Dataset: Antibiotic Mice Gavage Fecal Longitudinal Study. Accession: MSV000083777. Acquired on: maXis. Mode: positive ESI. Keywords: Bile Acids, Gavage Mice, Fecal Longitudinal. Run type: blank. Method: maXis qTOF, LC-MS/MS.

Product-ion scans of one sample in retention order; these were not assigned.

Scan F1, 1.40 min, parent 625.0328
622.031 [100.0%] 623.031 [23.9%] 540.006 [15.6%] 558.012 [7.5%] 477.986 [5.6%] 393.969 [4.8%] 455.985 [3.8%] 475.994 [3.4%] 415.969 [2.9%] 413.974 [2.8%] 541.007 [2.6%] 331.953 [2.4%]

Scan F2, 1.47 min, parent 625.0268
622.027 [100.0%] 623.030 [26.8%] 540.005 [13.0%] 558.018 [6.6%] 477.992 [6.1%] 393.973 [4.9%] 541.012 [4.0%] 455.987 [3.4%] 475.993 [2.9%] 415.974 [2.5%]

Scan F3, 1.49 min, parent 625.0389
622.027 [100.0%] 623.030 [29.2%] 540.005 [13.4%] 558.015 [5.9%] 541.010 [5.1%] 477.983 [4.7%] 475.997 [4.3%] 393.973 [3.9%] 455.990 [3.2%] 331.958 [3.1%] 413.976 [3.0%] 415.976 [2.3%] 291.941 [2.2%]

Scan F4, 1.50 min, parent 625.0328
622.030 [100.0%] 623.033 [28.2%] 540.007 [15.3%] 455.984 [7.1%] 477.993 [5.7%] 558.020 [4.4%] 415.975 [4.1%] 541.007 [4.0%] 475.996 [3.8%] 393.966 [3.5%] 457.985 [2.3%] 331.950 [2.1%]

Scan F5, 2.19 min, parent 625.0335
622.031 [100.0%] 623.036 [26.0%] 540.005 [15.3%] 477.990 [5.3%] 558.015 [5.1%] 415.974 [4.3%] 393.973 [3.3%] 475.992 [3.1%] 331.956 [2.9%] 455.989 [2.9%] 541.009 [2.2%]

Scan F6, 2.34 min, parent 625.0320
622.028 [100.0%] 623.035 [19.1%] 540.002 [12.5%] 477.987 [6.0%] 475.997 [4.6%] 558.020 [4.1%] 415.973 [3.5%] 541.020 [3.3%] 289.946 [2.9%] 413.978 [2.8%] 455.989 [2.6%]

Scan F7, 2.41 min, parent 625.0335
622.029 [100.0%] 623.031 [27.8%] 540.004 [14.3%] 477.990 [4.5%] 393.968 [4.4%] 541.013 [4.2%] 331.958 [3.3%] 455.990 [3.3%] 558.013 [3.3%] 415.975 [3.2%] 413.976 [3.0%] 476.004 [2.8%] 478.990 [2.4%] 289.941 [2.1%]

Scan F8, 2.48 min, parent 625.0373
622.026 [100.0%] 623.029 [21.4%] 540.004 [11.7%] 477.988 [5.9%] 558.016 [3.4%] 455.985 [3.0%] 415.971 [3.0%] 413.972 [2.8%] 541.014 [2.8%] 331.957 [2.5%] 478.991 [2.4%]

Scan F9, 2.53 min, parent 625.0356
622.029 [100.0%] 623.034 [33.3%] 540.006 [18.8%] 477.989 [9.2%] 393.971 [6.2%] 558.014 [3.5%] 475.999 [3.3%] 455.991 [3.1%] 541.010 [2.8%] 621.917 [2.2%] 415.972 [2.2%] 351.963 [2.0%]

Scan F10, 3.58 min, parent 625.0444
622.033 [100.0%] 623.037 [24.4%] 540.010 [17.4%] 477.991 [5.6%] 558.025 [5.1%] 393.977 [4.9%] 455.992 [4.1%] 415.973 [3.1%] 541.003 [3.0%] 331.956 [2.8%] 333.952 [2.2%] 475.996 [2.1%]

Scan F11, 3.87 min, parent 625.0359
622.027 [100.0%] 623.032 [19.4%] 540.004 [15.0%] 477.986 [5.9%] 558.015 [5.2%] 541.011 [2.6%] 393.966 [2.4%] 475.995 [2.4%]

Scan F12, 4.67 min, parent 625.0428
622.027 [100.0%] 623.030 [24.9%] 540.009 [11.3%] 477.987 [3.8%] 413.975 [3.7%] 558.016 [3.5%] 393.970 [3.3%] 541.002 [3.2%] 475.989 [2.9%] 331.952 [2.2%] 415.976 [2.1%]

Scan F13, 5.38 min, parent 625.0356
622.029 [100.0%] 623.031 [22.7%] 540.008 [11.9%] 477.988 [7.3%] 393.970 [4.4%] 475.994 [3.8%] 455.984 [3.7%] 415.969 [3.6%] 558.017 [2.7%] 413.979 [2.6%]

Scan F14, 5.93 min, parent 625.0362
622.031 [100.0%] 623.034 [25.7%] 540.009 [15.5%] 477.992 [6.6%] 455.987 [5.0%] 558.020 [3.9%] 351.962 [3.3%] 541.007 [3.2%] 413.976 [2.6%] 475.994 [2.5%] 331.956 [2.1%] 393.973 [2.0%]

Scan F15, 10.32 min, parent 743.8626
233.174 [100.0%] 175.133 [96.9%] 117.090 [42.1%] 157.123 [39.1%] 291.212 [29.4%] 389.253 [26.3%] 563.380 [23.3%] 505.331 [21.4%] 159.134 [21.1%] 447.287 [20.7%] 621.423 [18.5%] 176.135 [17.3%] 99.080 [16.1%] 679.467 [15.7%]

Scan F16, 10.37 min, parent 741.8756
175.133 [100.0%] 117.091 [72.6%] 233.174 [68.7%] 157.122 [50.0%] 291.217 [29.0%] 115.075 [27.0%] 447.290 [22.4%] 389.252 [21.5%] 563.378 [20.5%] 505.332 [19.7%] 306.278 [19.2%] 425.312 [16.0%] 737.509 [14.8%] 215.164 [14.7%]

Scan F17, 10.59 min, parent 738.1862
175.133 [100.0%] 233.174 [76.2%] 117.091 [69.2%] 115.076 [36.6%] 157.122 [22.9%] 291.218 [20.6%] 99.080 [17.1%] 389.249 [16.7%] 447.294 [16.5%] 234.182 [15.8%] 505.328 [13.7%] 87.044 [13.6%] 483.357 [12.2%] 251.182 [11.9%]

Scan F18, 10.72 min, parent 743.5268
117.091 [100.0%] 175.132 [97.1%] 233.174 [94.9%] 157.122 [73.5%] 447.292 [44.8%] 505.331 [35.8%] 563.373 [34.6%] 389.255 [33.1%] 291.215 [31.8%] 186.128 [31.4%] 115.075 [27.9%] 737.502 [22.3%] 679.477 [21.3%] 197.118 [19.6%]

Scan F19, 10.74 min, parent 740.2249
175.133 [100.0%] 233.175 [89.8%] 117.091 [80.2%] 389.253 [37.2%] 505.343 [34.7%] 157.118 [34.3%] 621.421 [28.9%] 115.076 [25.5%] 447.297 [23.8%] 215.156 [22.7%] 291.219 [21.5%] 234.181 [20.8%] 349.253 [18.9%] 367.266 [18.5%]

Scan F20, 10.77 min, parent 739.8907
175.132 [100.0%] 233.174 [61.4%] 117.088 [41.7%] 115.078 [40.7%] 157.121 [40.5%] 447.295 [23.9%] 291.222 [21.7%] 679.459 [21.4%] 505.335 [21.1%] 389.248 [14.4%] 197.114 [14.4%] 407.304 [13.3%] 215.147 [12.5%] 118.091 [12.4%]

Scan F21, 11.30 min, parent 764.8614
186.123 [100.0%] 175.134 [83.1%] 447.296 [68.6%] 117.091 [66.8%] 679.458 [57.8%] 215.147 [56.6%] 563.380 [49.7%] 157.120 [46.9%] 409.266 [45.6%] 233.177 [45.0%] 438.283 [44.7%] 273.186 [38.9%] 389.253 [37.9%] 621.417 [37.2%]

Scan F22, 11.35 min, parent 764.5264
186.125 [100.0%] 117.091 [83.8%] 175.133 [77.1%] 737.505 [65.3%] 505.335 [60.1%] 233.175 [56.3%] 215.144 [53.9%] 447.289 [49.7%] 389.252 [48.3%] 621.415 [45.4%] 273.185 [43.8%] 380.244 [42.2%] 764.526 [40.3%] 496.333 [40.0%]

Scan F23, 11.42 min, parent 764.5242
186.124 [100.0%] 764.524 [67.5%] 467.310 [55.0%] 438.290 [53.2%] 409.269 [48.8%] 233.172 [46.3%] 157.122 [43.5%] 505.336 [42.6%] 409.768 [41.5%] 175.132 [39.5%] 215.144 [37.7%] 380.247 [36.6%] 447.294 [36.6%] 273.187 [35.5%]

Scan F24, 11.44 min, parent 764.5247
764.525 [100.0%] 215.145 [65.6%] 186.125 [61.8%] 447.292 [56.5%] 117.092 [53.2%] 409.267 [52.4%] 380.248 [52.3%] 157.122 [52.1%] 467.309 [51.6%] 244.166 [50.0%] 438.290 [49.0%] 389.249 [44.5%] 233.175 [40.5%] 496.331 [38.2%]

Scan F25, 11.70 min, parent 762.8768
233.175 [100.0%] 186.124 [73.5%] 175.135 [72.3%] 438.286 [71.4%] 157.123 [70.3%] 679.457 [63.9%] 447.297 [60.6%] 244.166 [57.6%] 380.250 [57.4%] 389.248 [56.3%] 215.146 [55.7%] 409.274 [48.9%] 351.229 [45.9%] 737.502 [43.8%]
